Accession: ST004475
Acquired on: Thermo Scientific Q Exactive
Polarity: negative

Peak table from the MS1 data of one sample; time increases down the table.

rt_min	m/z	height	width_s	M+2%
2.92	158.939	8.5e4	20	-
2.92	203.023	7.6e4	25	-
2.92	174.992	6.6e4	28	-
2.92	204.970	5.4e4	14	-
2.92	305.023	4.0e4	16	-
2.92	255.981	3.8e4	5	-
2.93	223.020	2.9e5	23	-
2.93	180.923	1.5e5	18	-
2.93	222.030	8.1e4	13	-
2.93	233.154	7.7e4	180	-
2.93	97.029	6.2e4	183	-
2.93	314.946	4.7e4	23	-
2.93	159.939	4.3e4	16	-
2.93	120.035	4.1e4	20	-
2.93	227.129	3.9e4	23	-
2.93	105.046	3.2e4	28	-
2.93	245.139	3.1e4	4	-
2.94	146.082	2.2e5	11	-
2.94	143.021	1.9e5	28	-
2.94	177.077	9.1e4	18	-
2.94	202.026	6.8e4	25	-
2.94	283.972	5.6e4	6	-
2.94	328.078	4.6e4	7	-
2.94	159.102	4.4e4	78	-
2.94	124.040	2.9e4	20	-
2.95	141.071	2.3e5	9	-
2.95	300.106	8.0e4	9	-
2.95	253.031	7.1e4	25	-
2.95	219.100	5.7e4	8	-
2.95	181.009	5.0e4	18	-
2.95	307.095	3.6e4	10	-
2.95	391.197	3.4e4	9	-
2.95	109.030	3.1e4	10	-
2.95	161.036	2.9e4	11	-
2.96	175.025	2.8e5	13	-
2.96	157.087	2.2e5	181	-
2.96	162.056	1.2e5	12	-
2.96	285.085	8.7e4	6	-
2.96	437.214	5.2e4	5	-
2.96	142.066	4.6e4	7	-
2.96	191.092	3.7e4	17	-
2.96	214.022	3.7e4	7	-
2.96	260.122	3.2e4	12	-
2.97	171.103	2.5e5	185	-
2.97	116.051	1.3e5	6	-
2.97	322.077	8.5e4	9	-
2.97	295.050	7.1e4	7	-
2.97	199.134	6.4e4	67	-
2.97	165.068	4.4e4	12	-
2.97	76.012	3.9e4	11	-
2.97	303.029	3.4e4	7	-
2.97	236.971	3.4e4	5	-
2.97	297.047	3.3e4	4	-
2.97	258.023	3.2e4	7	-
2.98	144.045	1.2e5	13	-
2.98	137.036	1.0e5	38	-
2.98	165.056	7.1e4	11	-
2.98	133.051	5.5e4	27	-
2.98	158.061	4.9e4	11	-
2.98	118.066	4.5e4	8	-
2.98	157.077	4.3e4	15	-
2.98	215.051	3.6e4	27	-
2.98	349.187	3.3e4	19	-
2.98	213.113	3.0e4	8	-
2.99	216.087	5.9e4	19	-
2.99	93.046	4.8e4	8	-
2.99	144.992	3.9e4	70	-
2.99	216.041	3.7e4	6	-
2.99	153.017	3.4e4	22	-
2.99	375.202	3.2e4	5	-
3.00	153.030	3.7e4	34	-
3.00	123.946	3.0e4	24	-
3.01	268.997	4.2e4	8	-
3.01	183.963	3.8e4	5	-
3.01	123.858	3.0e4	24	-
3.02	208.985	3.2e5	6	-
3.02	254.015	2.1e5	24	-
3.02	322.069	9.5e4	8	-
3.02	116.043	6.0e4	69	-
3.02	125.036	3.6e4	76	-
3.03	229.144	3.9e4	33	-
3.04	143.915	6.4e4	24	-
3.04	180.981	6.1e4	11	-
3.04	418.000	4.0e4	6	-
3.04	174.077	4.0e4	8	-
3.04	74.024	2.0e5	15	-
3.04	319.094	1.3e5	14	-
3.04	103.957	4.2e4	18	-
3.04	497.171	4.2e4	7	-
3.04	273.000	3.3e4	11	-
3.05	131.084	8.4e4	8	-
3.05	215.103	6.6e4	9	-
3.05	227.092	4.1e4	25	-
3.06	384.088	2.2e5	11	-
3.06	217.108	1.2e5	21	-
3.06	259.073	1.1e5	13	-
3.06	245.103	1.1e5	43	-
3.06	263.113	9.7e4	8	-
3.06	108.029	9.0e4	11	-
3.06	144.067	7.6e4	58	-
3.06	257.103	6.5e4	15	-
3.06	279.094	6.5e4	5	-
3.06	229.108	6.0e4	28	-
3.06	196.073	5.9e4	11	-
3.06	125.061	5.5e4	85	-
3.06	130.059	4.7e4	180	-
3.06	201.088	4.6e4	9	-
3.06	121.072	4.3e4	44	-
3.06	155.046	3.9e4	8	-
3.06	223.064	3.8e4	7	-
3.06	157.025	3.3e4	8	-
3.07	135.030	3.6e5	8	-
3.07	171.066	3.1e5	11	-
3.07	130.135	2.9e5	4	-
3.07	184.958	1.8e5	7	-
3.07	221.066	1.6e5	9	-
3.07	173.057	1.6e5	8	-
3.07	233.103	1.3e5	21	-
3.07	181.029	1.3e5	9	-
3.07	349.080	9.8e4	10	-
3.07	215.056	9.6e4	8	-
3.07	229.071	5.5e4	10	-
3.07	125.097	5.4e4	41	-
3.07	181.017	5.2e4	6	-
3.07	215.129	4.9e4	9	-
3.07	185.045	4.8e4	19	-
3.07	182.046	4.8e4	6	-
3.07	132.030	4.7e4	4	-
3.07	230.103	4.4e4	15	-
3.07	313.086	3.9e4	4	-
3.07	209.049	3.8e4	5	-
3.07	157.014	3.6e4	5	-
3.07	206.049	3.2e4	4	-
3.08	143.071	3.5e5	182	-
3.08	181.014	1.2e5	8	-
3.08	173.093	1.0e5	6	-
3.08	201.113	9.9e4	15	-
3.08	200.020	9.0e4	6	-
3.08	126.020	7.2e4	6	-
3.08	145.062	7.1e4	9	-
3.08	149.045	7.1e4	10	-
3.08	238.088	7.0e4	8	-
3.08	199.061	6.5e4	11	-
3.08	102.056	5.5e4	72	-
3.08	247.118	5.3e4	19	-
3.08	133.014	5.1e4	14	-
3.08	156.030	4.9e4	5	-
3.08	127.051	4.7e4	12	-
3.08	168.981	4.7e4	8	-
3.08	141.092	4.6e4	27	-
3.08	224.130	4.6e4	3	-
3.08	170.046	3.8e4	8	-
3.08	113.036	3.5e4	27	-
3.08	163.061	3.3e4	12	-
3.09	187.061	3.5e5	11	-
3.09	187.097	3.4e5	12	-
3.09	337.044	3.1e5	8	-
3.09	219.087	2.4e5	8	-
3.09	189.077	2.3e5	9	-
3.09	252.054	2.1e5	7	-
3.09	99.006	2.0e5	19	-
3.09	157.050	1.9e5	21	-
3.09	147.021	1.6e5	4	-
3.09	105.019	1.5e5	9	-
3.09	154.965	1.5e5	6	-
3.09	185.022	1.4e5	7	-
3.09	203.092	1.4e5	15	-
3.09	350.109	1.2e5	8	-
3.09	127.077	1.1e5	12	-
3.09	360.071	1.1e5	8	-
3.09	249.098	9.1e4	8	-
3.09	213.077	8.3e4	25	-
3.09	195.033	8.1e4	6	-
3.09	261.098	7.9e4	8	-
3.09	142.051	7.6e4	54	-
3.09	199.038	6.9e4	6	-
3.09	235.082	6.9e4	8	-
3.09	247.082	6.2e4	9	-
3.09	207.956	6.2e4	8	-
3.09	209.012	5.9e4	8	-
3.09	276.054	5.2e4	6	-
3.09	215.067	5.2e4	5	-
3.09	250.039	4.5e4	5	-
3.09	273.098	4.3e4	10	-
3.09	179.035	4.2e4	17	-
3.09	250.068	4.0e4	6	-
3.09	299.092	3.8e4	4	-
3.09	125.024	3.4e4	10	-
3.09	287.113	3.3e4	14	-
3.10	362.106	3.4e5	6	-
3.10	71.013	3.0e5	12	-
3.10	249.022	2.8e5	9	-
3.10	238.039	2.2e5	8	-
3.10	125.007	2.1e5	10	-
3.10	231.087	1.8e5	18	-
3.10	265.083	1.6e5	8	-
3.10	217.071	1.2e5	11	-
3.10	143.035	1.0e5	23	-
3.10	125.004	9.8e4	9	-
3.10	201.040	9.7e4	6	-
